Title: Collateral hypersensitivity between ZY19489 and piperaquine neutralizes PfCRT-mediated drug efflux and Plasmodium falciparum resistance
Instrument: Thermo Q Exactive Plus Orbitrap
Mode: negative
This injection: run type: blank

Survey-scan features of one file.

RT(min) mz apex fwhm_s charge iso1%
19.64 258.172 8.1e4 6 - -
19.64 618.450 6.9e4 2 - -
19.64 524.445 6.4e4 6 - -
19.64 505.209 5.9e4 2 - -
19.65 603.440 3.2e5 4 1 37
19.65 385.228 1.9e5 8 - -
19.65 257.177 1.2e5 5 - -
19.65 287.207 6.6e4 2 - -
19.65 337.223 6.6e4 6 - -
19.65 387.225 6.4e4 6 - -
19.65 367.225 6.1e4 7 - -
19.65 539.408 5.7e4 2 - -
19.65 336.215 5.3e4 9 - -
19.66 293.188 3.1e5 6 - -
19.66 391.275 3.1e5 8 1 21
19.66 405.260 1.6e5 15 - -
19.66 644.467 1.2e5 3 - -
19.66 368.293 9.8e4 10 - -
19.66 661.555 9.7e4 5 - -
19.66 410.275 7.8e4 10 - -
19.66 398.267 7.3e4 7 - -
19.66 397.235 6.2e4 8 - -
19.66 269.224 6.1e4 9 - -
19.66 385.236 6.1e4 9 - -
19.66 250.201 5.2e4 2 - -
19.67 370.217 3.7e5 5 1 28
19.67 332.224 3.4e5 6 1 20
19.67 300.238 3.3e5 22 - -
19.67 316.229 1.8e5 6 - -
19.67 526.497 1.2e5 6 - -
19.67 325.203 1.1e5 17 - -
19.67 439.268 1.1e5 5 - -
19.67 250.154 8.0e4 4 - -
19.67 290.213 6.9e4 11 - -
19.67 525.429 6.7e4 3 - -
19.67 549.392 6.7e4 5 - -
19.67 364.262 6.5e4 7 - -
19.67 431.293 5.6e4 5 - -
19.67 580.435 5.6e4 4 - -
19.67 404.246 5.3e4 5 - -
19.68 440.265 2.6e5 5 - -
19.68 396.241 1.7e5 19 - -
19.68 494.398 1.5e5 6 - -
19.68 388.234 1.4e5 7 - -
19.68 427.355 1.2e5 37 - -
19.68 357.229 1.0e5 9 - -
19.68 404.264 9.4e4 15 - -
19.68 561.393 8.7e4 5 - -
19.68 258.208 8.2e4 6 - -
19.68 411.324 6.3e4 7 - -
19.68 414.288 6.2e4 15 - -
19.68 251.177 6.0e4 5 - -
19.68 281.188 5.9e4 7 - -
19.68 387.237 5.9e4 2 - -
19.68 271.203 5.3e4 3 - -
19.68 336.196 5.2e4 4 - -
19.69 371.256 5.4e5 10 1 22
19.69 318.230 2.6e5 10 - -
19.69 340.250 2.1e5 6 - -
19.69 322.240 2.0e5 14 - -
19.69 386.212 1.3e5 6 - -
19.69 392.210 1.2e5 5 - -
19.69 331.180 8.5e4 9 - -
19.69 347.212 7.7e4 6 - -
19.69 398.311 6.9e4 6 - -
19.69 439.347 6.6e4 3 - -
19.70 285.127 5.6e5 5 1 15
19.70 457.403 3.0e5 31 1 30
19.70 347.235 2.1e5 22 - -
19.70 404.228 2.0e5 11 - -
19.70 354.240 1.4e5 6 - -
19.70 309.256 9.2e4 4 - -
19.70 416.303 8.8e4 4 - -
19.70 523.340 8.2e4 11 - -
19.70 444.309 7.4e4 5 - -
19.70 542.368 7.3e4 3 - -
19.70 428.286 6.1e4 9 - -
19.70 326.254 5.9e4 5 - -
19.70 386.218 5.2e4 3 - -
19.71 305.209 3.5e5 5 - -
19.71 364.251 2.7e5 9 1 22
19.71 336.219 2.6e5 34 - -
19.71 323.272 1.9e5 31 - -
19.71 435.271 1.8e5 5 - -
19.71 294.220 1.1e5 6 - -
19.71 283.111 1.1e5 4 - -
19.71 293.224 9.9e4 8 - -
19.71 434.274 9.2e4 5 - -
19.71 286.240 6.5e4 11 - -
19.71 367.297 5.6e4 17 - -
19.72 385.308 2.4e5 19 1 22
19.72 664.445 1.9e5 5 1 36
19.72 328.170 1.4e5 5 - -
19.72 361.228 1.0e5 10 - -
19.72 406.262 1.0e5 15 - -
19.72 503.243 9.2e4 3 - -
19.72 331.225 7.9e4 7 - -
19.72 418.262 7.3e4 26 - -
19.72 433.358 5.3e4 3 - -
19.73 477.248 3.1e5 5 1 31
19.73 362.283 2.5e5 6 1 29
19.73 471.382 2.2e5 7 - -
19.73 316.170 2.0e5 6 - -
19.73 441.251 1.6e5 5 - -
19.73 425.267 1.4e5 52 - -
19.73 571.210 1.2e5 3 - -
19.73 389.246 1.1e5 17 - -
19.73 307.204 1.0e5 8 - -
19.73 763.514 1.0e5 5 - -
19.73 694.456 9.9e4 3 - -
19.73 379.225 8.3e4 14 - -
19.73 507.345 8.0e4 5 - -
19.73 345.277 7.5e4 9 - -
19.73 457.366 6.8e4 17 - -
19.73 339.303 6.5e4 6 - -
19.73 477.298 5.5e4 11 - -
19.74 384.241 3.5e5 6 1 21
19.74 622.398 3.4e5 5 1 33
19.74 393.230 2.4e5 5 - -
19.74 296.224 2.3e5 6 - -
19.74 420.325 1.1e5 5 - -
19.74 459.204 1.1e5 5 - -
19.74 455.267 1.1e5 3 - -
19.74 276.198 1.1e5 7 - -
19.74 426.343 1.0e5 11 - -
19.74 579.195 9.7e4 4 - -
19.74 380.293 8.4e4 12 - -
19.74 362.246 8.1e4 6 - -
19.74 419.233 6.6e4 5 - -
19.74 387.251 6.6e4 11 - -
19.74 278.213 6.6e4 7 - -
19.74 426.299 6.0e4 6 - -
19.74 423.252 5.9e4 9 - -
19.74 375.207 5.4e4 3 - -
19.74 440.322 5.2e4 3 - -
19.75 285.117 1.2e5 3 - -
19.75 421.242 1.1e5 4 - -
19.75 458.241 8.2e4 4 - -
19.75 422.304 6.9e4 10 - -
19.75 320.188 6.6e4 64 - -
19.76 386.256 2.3e5 19 - -
19.76 438.287 1.7e5 10 - -
19.76 805.597 1.5e5 4 1 66
19.76 430.302 7.3e4 18 - -
19.77 286.203 3.7e5 13 1 20
19.77 607.507 2.1e5 5 1 38
19.77 542.480 7.0e4 2 - -
19.77 419.257 7.0e4 13 - -
19.78 330.185 5.5e5 6 1 21
19.78 609.523 4.6e5 4 1 37
19.78 318.185 4.5e5 6 1 18
19.78 290.177 3.6e5 9 1 15
19.78 291.161 2.5e5 5 - -
19.78 740.513 2.2e5 5 1 49
19.78 373.228 1.5e5 6 - -
19.78 350.283 1.0e5 7 - -
19.78 430.339 1.0e5 5 - -
19.78 445.321 8.8e4 7 - -
19.78 680.597 8.8e4 4 - -
19.78 250.201 8.3e4 7 - -
19.78 304.170 7.1e4 4 - -
19.78 692.561 6.6e4 3 - -
19.78 366.249 5.7e4 12 - -
19.78 378.266 5.6e4 5 - -
19.78 473.397 5.5e4 7 - -
19.78 389.319 5.3e4 3 - -
19.79 277.145 4.5e5 5 1 19
19.79 408.311 4.2e5 6 1 24
19.79 653.622 3.6e5 4 1 47
19.79 351.238 1.6e5 9 - -
19.79 597.523 1.5e5 4 - -
19.79 595.507 1.3e5 5 - -
19.79 611.540 1.1e5 4 - -
19.79 662.586 1.0e5 6 - -
19.79 593.528 1.0e5 3 - -
19.79 356.318 9.2e4 14 - -
19.79 446.348 8.6e4 3 - -
19.79 306.185 8.4e4 10 - -
19.79 285.227 7.3e4 5 - -
19.79 485.434 7.3e4 4 - -
19.79 649.555 6.9e4 3 - -
19.79 625.518 6.8e4 3 - -
19.79 358.217 6.7e4 19 - -
19.80 626.550 1.2e5 6 - -
19.80 376.233 9.2e4 6 - -
19.80 675.604 8.9e4 3 - -
19.80 311.188 8.9e4 4 - -
19.80 386.329 7.7e4 5 - -
19.80 636.534 7.7e4 4 - -
19.80 394.295 7.2e4 4 - -
19.80 277.193 6.8e4 10 - -
19.80 661.555 5.1e4 4 - -
19.81 265.182 2.4e5 5 - -
19.81 372.277 2.0e5 6 - -
19.81 402.341 9.1e4 6 - -
19.81 463.338 7.6e4 4 - -
19.81 555.476 6.1e4 5 - -
19.81 445.308 5.5e4 3 - -
19.81 419.331 5.3e4 4 - -
19.82 439.355 4.8e5 10 1 28
19.82 403.275 3.7e5 5 1 18
19.82 543.364 3.7e5 5 1 29
19.82 515.369 3.6e5 7 1 30
19.82 311.235 3.5e5 16 1 18
19.82 427.319 3.4e5 6 1 25
19.82 486.305 3.1e5 4 - -
19.82 285.219 2.5e5 10 - -
19.82 542.368 1.9e5 5 - -
19.82 514.373 1.8e5 6 - -
19.82 326.318 1.4e5 3 - -
19.82 255.197 1.1e5 8 - -
19.82 400.319 9.6e4 5 - -
19.82 329.209 8.9e4 6 - -
19.82 326.295 8.7e4 7 - -
19.82 286.167 8.0e4 6 - -
19.82 311.207 7.6e4 9 - -
19.82 264.035 7.5e4 13 - -
19.82 333.219 7.0e4 13 - -
19.82 417.254 6.8e4 6 - -
19.82 478.301 6.7e4 3 - -
19.82 430.294 6.3e4 3 - -
19.82 545.380 5.5e4 2 - -
19.83 349.228 4.6e5 6 - -
19.83 421.272 4.3e5 6 1 28
19.83 328.250 2.0e5 7 - -
19.83 346.204 1.8e5 5 - -
19.83 351.225 1.6e5 5 - -
19.83 394.309 1.2e5 6 - -
19.83 321.196 1.1e5 10 - -
19.83 413.275 1.0e5 7 - -
19.83 481.349 8.5e4 11 - -
19.83 340.233 8.2e4 5 - -
19.83 472.413 7.3e4 5 - -
19.83 283.203 6.6e4 14 - -
19.83 362.256 5.9e4 3 - -
19.83 410.256 2.2e5 48 - -
19.83 342.266 1.4e5 7 - -
19.83 375.251 1.0e5 6 - -
19.83 463.283 7.2e4 12 - -
19.83 321.292 6.0e4 3 - -
19.83 347.212 5.8e4 5 - -
19.83 268.156 5.6e4 2 - -
19.83 251.166 5.6e4 5 - -
19.83 408.288 5.5e4 4 - -
19.84 314.235 3.5e5 6 1 18
19.84 250.182 1.9e5 6 - -
19.84 471.363 1.8e5 6 - -
19.84 523.413 1.8e5 10 1 32
19.84 457.292 1.2e5 5 - -
19.84 608.539 9.3e4 3 - -
19.84 283.192 8.1e4 14 - -
19.84 290.190 7.8e4 3 - -
19.84 484.377 7.5e4 5 - -
19.84 410.275 5.8e4 5 - -
19.84 494.361 5.6e4 4 - -
19.84 346.261 5.1e4 5 - -
19.85 281.224 5.6e5 5 1 16
19.85 317.201 4.8e5 5 1 15
19.85 373.236 1.7e5 6 - -
19.85 390.267 1.6e5 7 - -
19.85 377.246 9.0e4 47 - -
19.85 454.302 7.0e4 3 - -
19.85 508.377 6.9e4 5 - -
19.85 405.305 5.8e4 4 - -
19.85 311.199 5.6e4 7 - -
19.86 365.282 2.5e5 7 1 24
19.86 452.387 1.5e5 13 - -
19.86 319.217 1.0e5 7 - -
19.86 475.226 7.9e4 5 - -
19.86 319.240 6.8e4 5 - -
19.87 256.193 5.2e5 6 1 15
19.87 313.251 4.9e5 8 1 19
19.87 401.259 3.7e5 6 1 21
19.87 479.387 3.4e5 6 1 26
19.87 426.324 1.5e5 5 - -
19.87 449.175 8.5e4 4 - -
19.87 301.214 7.6e4 6 - -
19.87 316.229 6.4e4 7 - -
19.87 540.440 6.2e4 3 - -
19.87 283.111 5.7e4 5 - -
19.88 512.408 5.7e5 4 1 31
19.88 514.424 2.7e5 4 - -
19.88 485.397 1.4e5 5 - -
19.88 497.397 1.3e5 16 - -
19.88 530.419 1.3e5 5 - -
19.88 269.132 1.2e5 4 - -
19.88 529.387 1.2e5 6 - -
19.88 557.492 1.2e5 4 - -
19.88 321.256 1.1e5 27 - -
19.88 480.382 8.7e4 5 - -
19.88 542.419 8.3e4 3 - -
19.88 554.419 8.0e4 5 - -
19.88 624.462 7.4e4 3 - -
19.88 298.164 6.6e4 3 - -
19.88 301.222 6.2e4 6 - -
19.88 495.382 5.8e4 9 - -
19.88 510.392 5.7e4 5 - -
19.88 465.371 5.7e4 6 - -
19.89 332.188 4.7e5 6 1 18
19.89 644.383 4.7e5 3 1 41
19.89 511.377 2.9e5 5 1 25
19.89 525.392 2.3e5 5 1 26
19.89 459.345 1.8e5 5 - -
19.89 596.466 1.7e5 4 - -
19.89 501.392 1.5e5 4 - -
19.89 510.429 1.4e5 3 - -
19.89 566.455 1.1e5 7 - -
19.89 390.230 1.1e5 22 - -
19.89 598.446 9.9e4 5 - -
19.89 496.414 9.8e4 5 - -
19.89 581.419 8.4e4 6 - -
19.89 540.403 8.2e4 4 - -
19.89 556.435 7.9e4 3 - -
19.89 544.435 7.9e4 3 - -
19.89 406.205 7.7e4 3 - -
19.89 580.435 7.7e4 7 - -
19.89 650.550 6.8e4 3 - -
19.89 516.403 6.4e4 3 - -
19.89 421.249 6.2e4 7 - -
19.89 389.223 5.6e4 6 - -
19.90 513.392 5.5e5 5 1 26
19.90 483.343 4.5e5 3 1 24
19.90 624.534 4.3e5 4 1 37
19.90 291.198 4.2e5 5 - -
19.90 350.218 3.1e5 5 - -
19.90 389.304 1.8e5 5 - -
19.90 349.221 1.7e5 5 - -
19.90 584.466 1.7e5 5 - -
19.90 562.453 1.1e5 5 - -
19.90 583.435 1.1e5 7 - -
19.90 528.403 9.7e4 3 - -
19.90 364.194 9.6e4 4 - -
19.90 509.397 7.9e4 5 - -
19.90 443.350 7.8e4 14 - -
19.90 376.214 7.6e4 27 - -
19.90 405.209 7.5e4 3 - -
19.90 553.424 7.0e4 4 - -
19.90 596.430 6.4e4 4 - -
19.90 393.350 5.9e4 4 - -
19.91 455.387 3.9e5 19 1 29
19.91 334.209 3.5e5 5 - -
19.91 515.408 3.0e5 5 1 34
19.91 263.166 2.4e5 5 - -
19.91 568.435 2.0e5 5 - -
19.91 582.450 1.6e5 8 - -
19.91 712.495 1.6e5 5 1 43
19.91 586.482 1.5e5 4 - -
19.91 324.256 1.4e5 14 - -
19.91 539.408 1.2e5 5 - -
19.91 429.327 1.2e5 6 - -
19.91 600.461 9.0e4 5 - -
19.91 413.340 8.8e4 18 - -
19.91 499.377 8.0e4 8 - -
19.91 426.251 7.1e4 8 - -
19.91 570.450 6.8e4 3 - -
19.91 564.440 6.7e4 5 - -
19.91 554.492 5.8e4 13 - -
19.92 483.382 5.2e5 5 1 30
19.92 256.229 4.6e5 6 1 19
19.92 567.440 3.0e5 5 1 26
19.92 561.144 2.0e5 5 - -
19.92 753.449 1.3e5 5 - -
19.92 448.175 1.2e5 4 - -
19.92 569.130 1.2e5 5 - -
19.92 594.965 8.0e4 3 - -
19.92 455.278 8.0e4 9 - -
19.92 424.308 7.5e4 5 - -
19.92 570.487 7.2e4 3 - -
19.92 517.131 6.9e4 2 - -
19.93 663.369 3.5e5 4 1 41
19.93 612.333 3.4e5 5 1 34
19.93 369.313 2.3e5 7 1 26
19.93 531.403 2.1e5 5 1 32
19.93 431.342 1.7e5 14 - -
19.93 355.169 1.6e5 5 - -
19.93 385.180 1.6e5 5 - -
19.93 831.388 1.5e5 4 - -
19.93 473.232 1.4e5 5 - -
19.93 535.375 1.2e5 4 - -
19.93 527.204 9.8e4 4 - -
19.93 474.372 9.6e4 5 - -
19.93 499.190 9.2e4 5 - -
19.93 498.194 7.4e4 3 - -
19.93 309.256 6.1e4 6 - -
19.94 503.408 2.5e5 7 - -
19.94 345.241 2.1e5 14 - -
19.94 428.267 1.0e5 22 - -
19.94 561.392 8.8e4 4 - -
19.94 539.444 8.1e4 3 - -
19.94 457.218 7.3e4 2 - -
19.94 335.243 7.2e4 5 - -
19.94 405.291 6.8e4 5 - -
19.94 563.408 6.1e4 6 - -
19.95 279.209 4.6e5 8 1 19
19.95 308.224 3.2e5 12 - -
19.95 470.398 1.5e5 7 - -
19.95 386.241 9.6e4 4 - -
19.95 404.222 9.3e4 5 - -
19.95 320.182 8.3e4 7 - -
19.95 407.270 5.4e4 9 - -
